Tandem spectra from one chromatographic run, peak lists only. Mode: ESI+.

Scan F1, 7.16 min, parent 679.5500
439.2082 1
495.2747 1
679.5474 100

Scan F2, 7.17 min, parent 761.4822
761.4833 100

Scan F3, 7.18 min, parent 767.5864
112.1114 1
112.9591 1
158.9670 1
197.0138 1
213.0088 1
214.9884 2
226.9530 1
229.0050 5
232.9997 1
247.0148 2
275.2555 1
390.2918 1
719.2979 1
749.5518 1
767.5812 100

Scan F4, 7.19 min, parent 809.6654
229.0037 1
747.5334 2
765.5389 1
809.6654 100

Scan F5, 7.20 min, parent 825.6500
77.5224 1
104.5102 1
189.6881 1
352.8733 2
825.6545 100

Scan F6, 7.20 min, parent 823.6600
104.0400 69
120.1534 69
167.9382 73
222.2574 65
255.2170 77
328.3460 86
395.1902 100

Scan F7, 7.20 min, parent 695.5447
98.0975 1
200.2394 5
209.0488 1
347.4052 1
365.2538 2
379.9427 1
646.8768 1
677.5306 7
678.5395 2
695.5416 100

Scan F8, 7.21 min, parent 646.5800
200.2371 100
201.2432 19
226.9038 5

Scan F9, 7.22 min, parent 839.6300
279.2148 1
329.2479 1
509.3510 1
527.9613 1
579.6492 1
754.9952 1
821.6298 2
822.6454 2
839.6381 100

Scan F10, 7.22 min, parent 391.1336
149.0233 34
200.2374 8
331.1160 14
345.0919 4
345.1319 100
346.1349 28
347.1166 4
363.1419 17
364.1516 4
391.1365 18

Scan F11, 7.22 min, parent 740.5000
171.0162 15
197.0146 11
213.0063 26
214.9856 31
215.9887 10
229.0011 79
230.0014 23
231.0021 10
232.9965 15
239.1165 12
247.0127 20
267.0945 16
281.1057 16
297.1060 11
307.2112 17
433.2982 100
434.2996 68
435.2975 29

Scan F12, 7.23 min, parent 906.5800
95.9210 1
100.0510 1
184.0252 1
329.2463 1
836.7033 1
871.7708 1
906.5826 100

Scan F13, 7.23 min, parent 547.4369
111.0875 4
130.1604 5
200.2370 52
201.2438 24
205.9364 4
209.0479 100
210.0515 25
270.3200 17
293.1466 22
343.2261 7
381.4313 5
462.3426 5

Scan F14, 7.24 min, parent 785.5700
119.0190 1
124.0890 1
152.0101 1
200.2399 1
213.0090 2
229.0051 8
232.9985 1
340.9246 1
629.3469 1
659.1998 1
785.5740 100

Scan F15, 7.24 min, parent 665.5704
153.0030 10
155.0189 20
171.0137 100
172.0135 4
391.3052 19
643.5872 16
644.5883 4
665.5688 89

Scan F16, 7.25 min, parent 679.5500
200.2398 1
495.2742 1
607.3967 1
612.4716 1
679.5475 100

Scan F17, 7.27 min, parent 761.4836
761.2928 3
761.4835 100

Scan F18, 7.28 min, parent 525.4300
85.1019 4
89.0602 12
133.0876 6
171.0138 13
271.1290 13
439.3156 10
507.4155 84
508.4184 47
509.4030 16
510.3978 8
525.4263 100

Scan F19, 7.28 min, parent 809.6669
747.5329 2
809.6655 100

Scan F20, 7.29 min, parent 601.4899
197.0116 18
198.9909 12
213.0063 35
214.0066 5
214.9856 45
215.9850 8
229.0012 100
230.0013 20
230.9794 8
232.9961 27
247.0117 34
248.0114 7
248.9895 9
267.0894 10
281.1043 13
283.0839 7
297.1009 6
601.4854 64

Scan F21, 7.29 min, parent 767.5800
82.9518 1
88.1032 1
197.0140 1
213.0082 1
214.9877 2
224.8776 1
229.0050 5
240.2114 1
247.0158 1
263.7060 1
298.1382 1
329.2453 1
386.3588 1
767.5811 100

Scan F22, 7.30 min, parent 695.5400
130.1590 2
171.0159 2
200.2395 3
311.3018 1
365.2548 2
374.2494 1
677.5468 7
695.5411 100

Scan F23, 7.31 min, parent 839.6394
107.8671 1
146.1262 1
146.9290 1
329.2453 1
421.0482 1
509.3521 1
821.6467 3
839.6381 100

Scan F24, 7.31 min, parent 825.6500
76.8738 1
216.9949 1
245.1637 2
291.8395 2
380.1258 2
789.6787 2
825.6566 100

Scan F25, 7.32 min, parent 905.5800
109.0056 1
200.2382 1
348.8279 1
350.1234 1
627.8002 1
905.5805 100

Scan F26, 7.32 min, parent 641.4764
171.0138 1
213.0093 1
214.9885 1
229.0013 3
232.9995 1
247.0157 1
281.1101 1
433.3058 1
601.4863 4
602.5004 1
641.4778 100

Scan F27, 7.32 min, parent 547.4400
130.1601 7
200.2370 38
201.2412 25
209.0477 100
210.0513 19
270.3200 14
293.1469 15
294.1454 5
343.2269 7

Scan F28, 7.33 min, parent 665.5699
153.0034 10
155.0189 21
171.0138 98
172.0138 4
391.3055 19
643.5866 15
665.5692 100

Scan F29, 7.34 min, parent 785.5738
145.8902 1
213.0079 2
229.0054 7
230.0036 2
256.1792 1
261.9847 2
364.7151 2
785.5749 100

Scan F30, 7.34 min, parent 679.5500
200.2390 1
495.2696 1
551.3377 1
679.5474 100

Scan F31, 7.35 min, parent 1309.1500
665.5687 100
666.5714 71
667.5704 24

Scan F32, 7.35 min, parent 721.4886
75.0275 8
77.0431 15
83.0868 8
91.0578 59
93.0372 19
105.0734 29
129.1112 9
133.1044 18
147.1199 100
161.1375 10
165.1327 9
171.0162 7
217.1982 25
231.2145 13

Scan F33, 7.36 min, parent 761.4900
761.4835 100

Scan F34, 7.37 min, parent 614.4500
89.0602 17
91.0583 4
133.0876 9
200.2395 8
211.1263 18
270.3152 100
271.3239 9
301.0617 4
357.0683 6
379.3137 14
380.3159 5
523.4070 16
524.4102 14
525.4199 4
595.4619 9
596.4523 19
597.4646 9

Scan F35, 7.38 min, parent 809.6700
229.0038 1
747.5338 2
765.5366 1
809.6655 100

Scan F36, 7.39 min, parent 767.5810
88.0709 1
90.9781 1
94.9485 1
129.9578 1
214.9700 1
214.9882 2
229.0013 7
232.9990 1
247.0150 1
329.2461 1
388.4169 1
465.2249 1
497.1945 1
708.9103 1
749.5195 1
753.8970 1
767.5814 100

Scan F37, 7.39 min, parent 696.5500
75.9531 2
135.0560 3
200.2400 5
209.0506 10
365.2544 3
407.1744 3
429.1604 3
511.1669 3
696.5433 100

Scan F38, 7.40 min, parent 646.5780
80.8720 5
90.9775 5
200.2371 100
201.2414 16
454.4832 5
509.3278 5
560.5017 7

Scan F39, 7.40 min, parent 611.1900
91.0578 79
149.0467 10
167.0554 31
221.0844 12
239.0946 52
240.0957 17
268.9781 10
285.0095 48
286.0105 18
287.0118 14
299.0615 51
300.0617 20
301.0600 12
355.0695 100
356.0698 57
357.0677 33
373.0876 11
418.9943 12

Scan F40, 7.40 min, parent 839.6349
108.0808 1
329.2453 1
362.9350 1
382.2124 1
713.5687 1
821.6429 1
839.6381 100

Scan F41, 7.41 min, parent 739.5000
171.0162 9
197.0143 13
209.0477 8
213.0063 18
214.9855 25
229.0012 68
230.0055 10
232.9962 15
247.0117 18
248.9914 10
267.0943 14
281.1059 16
283.0848 9
297.1002 9
307.2112 16
433.2982 100
434.2999 34
435.2948 9

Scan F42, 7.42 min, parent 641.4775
171.0138 1
213.0095 1
214.9888 1
229.0012 3
433.2981 1
601.4855 4
602.4980 1
641.4780 100

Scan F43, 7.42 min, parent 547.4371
200.2373 62
201.2411 34
209.0480 100
210.0512 18
270.3203 17
293.1456 16
294.1484 5
329.9868 4
343.2261 7
461.3341 5
462.3354 6

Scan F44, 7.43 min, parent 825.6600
300.2271 2
308.2767 1
380.9396 1
398.0761 2
578.8343 2
825.6563 100

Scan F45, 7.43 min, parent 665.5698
153.0030 9
155.0188 19
171.0138 100
172.0133 4
391.3051 18
407.3010 5
643.5873 14
644.5880 5
665.5690 86

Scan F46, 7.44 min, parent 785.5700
84.9755 1
143.1631 2
220.2017 1
229.0049 3
234.8807 1
451.1689 2
785.5751 100

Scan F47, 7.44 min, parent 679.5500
200.2395 1
495.2712 1
551.3347 1
679.5475 100

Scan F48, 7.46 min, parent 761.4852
761.4836 100

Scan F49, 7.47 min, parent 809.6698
633.9263 1
659.3865 1
747.5282 2
809.6653 100

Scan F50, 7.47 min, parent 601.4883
197.0116 18
198.9908 12
213.0064 32
214.0068 6
214.9855 43
215.9854 7
229.0012 100
230.0013 17
230.9800 7
232.9962 23
247.0117 31
248.0117 6
248.9906 9
267.0891 9
281.1050 10
283.0830 7
297.1002 7
601.4857 63

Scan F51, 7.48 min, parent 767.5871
90.9778 1
178.8121 1
213.0097 2
214.9886 2
229.0051 4
247.0152 2
273.1072 1
329.2449 1
455.0044 1
677.5414 1
749.5397 1
767.5821 100

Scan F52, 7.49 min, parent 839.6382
75.0945 1
137.1496 1
244.1949 1
434.1985 1
608.0680 1
821.6295 2
822.6446 1
839.6385 100

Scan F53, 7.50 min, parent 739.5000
171.0142 12
197.0115 13
213.0065 21
214.9857 34
229.0012 70
230.0016 12
232.9962 14
239.1126 9
247.0160 22
254.9621 9
267.0897 16
281.1060 14
283.0899 10
307.2117 14
325.0771 8
433.2981 100
434.3001 38
435.2990 9

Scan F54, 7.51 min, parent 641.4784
171.0163 2
213.0093 1
214.9888 1
229.0015 4
247.0157 1
433.3070 1
601.4846 4
602.4979 1
641.4783 100

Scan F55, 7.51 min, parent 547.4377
90.9778 4
130.1601 6
158.9646 4
200.2373 56
201.2408 32
209.0480 100
210.0519 23
211.0477 4
270.3199 14
271.3214 4
293.1458 15
461.3393 5
547.4302 39

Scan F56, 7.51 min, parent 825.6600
105.8956 2
179.1148 2
225.7610 2
360.0602 2
440.6947 2
579.7645 2
681.6358 2
825.6566 100

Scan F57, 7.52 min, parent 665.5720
153.0033 13
155.0190 22
171.0138 100
172.0136 5
391.3055 19
407.2995 4
643.5862 16
644.5923 4
665.5692 96

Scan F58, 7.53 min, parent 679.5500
200.2397 1
439.2095 1
495.2744 1
679.5477 100

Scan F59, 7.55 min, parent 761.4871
761.2926 3
761.4839 100

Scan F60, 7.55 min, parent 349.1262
79.0699 1
85.1020 1
89.0602 5
130.1602 1
133.0875 1
151.0963 5
173.0683 11
174.0734 1
179.0935 1
199.0501 1
200.2393 1
281.1780 1
305.2718 1
312.0936 1
349.1269 100

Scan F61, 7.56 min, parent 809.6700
90.9774 1
301.2141 1
747.5315 2
809.6658 100

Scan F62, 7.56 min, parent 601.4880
197.0115 16
198.9908 16
213.0063 32
214.0063 5
214.9855 40
215.9856 7
229.0012 100
230.0013 17
230.9800 7
232.9963 22
247.0118 35
248.0121 6
248.9903 10
267.0890 9
281.1052 11
283.0836 7
297.1004 7
601.4852 57

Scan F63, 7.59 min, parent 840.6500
82.8965 1
186.9717 1
378.9163 1
455.2932 1
577.7711 1
822.6437 2
840.6411 100

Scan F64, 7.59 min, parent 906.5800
95.9712 1
779.8129 1
871.7620 1
906.5820 100

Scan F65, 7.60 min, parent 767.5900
90.9776 1
159.2083 1
166.1724 1
213.0094 1
229.0049 8
247.0157 1
283.0872 1
298.0542 1
329.2470 1
334.3366 1
355.0854 1
356.0833 1
440.2239 1
767.5818 100

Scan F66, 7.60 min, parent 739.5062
171.0141 11
197.0145 13
213.0064 23
214.9854 29
229.0013 65
230.0019 9
233.0003 11
247.0117 18
248.9952 8
267.0893 17
281.1053 15
283.0901 10
297.1052 9
299.0847 7
307.2117 15
433.2983 100
434.2999 37
435.3004 10

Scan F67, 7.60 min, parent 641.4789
171.0137 2
213.0098 1
214.9853 2
229.0014 4
247.0157 1
433.3000 2
601.4850 4
602.4970 1
641.4780 100

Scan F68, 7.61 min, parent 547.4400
200.2371 51
201.2404 24
209.0512 100
210.0514 22
270.3196 15
293.1469 17
343.2274 5
461.3332 4
462.3394 6

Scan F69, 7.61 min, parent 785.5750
90.9784 1
91.9285 1
124.0884 5
229.0052 6
301.2149 1
316.3751 2
436.9142 1
615.7198 2
683.9655 2
711.6072 2
785.5754 100

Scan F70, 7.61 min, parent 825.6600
210.9365 2
379.1113 2
693.6602 2
825.6560 100

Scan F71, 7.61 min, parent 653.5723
153.0049 7
155.0192 15
167.0213 14
169.0370 23
171.0138 66
185.0294 72
186.0329 9
200.2401 8
270.3149 34
271.3235 12
407.3059 8
653.5722 100

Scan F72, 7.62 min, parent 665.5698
153.0031 11
155.0189 22
171.0138 100
172.0131 5
391.3055 22
407.3021 4
643.5873 19
644.5906 5
665.5696 81

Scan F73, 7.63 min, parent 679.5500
200.2395 1
327.0813 1
383.1395 4
439.2029 8
440.2100 1
495.2654 14
496.2670 3
551.3284 7
552.3396 2
607.3887 7
608.4064 2
663.4525 4
664.4735 2
679.5475 100

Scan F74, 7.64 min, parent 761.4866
100.1135 3
101.0713 7
761.4841 100

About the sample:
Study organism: Homo sapiens
MS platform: Q Exactive
Preparation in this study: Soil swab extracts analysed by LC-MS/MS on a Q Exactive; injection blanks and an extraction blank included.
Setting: pine forest
Material: soil beneath corpse left hip
Time: 4 days since placement
Treatment: corpse decomposition
Health: pre rupture
Data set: Soil from Forensics Body Decomposition Project
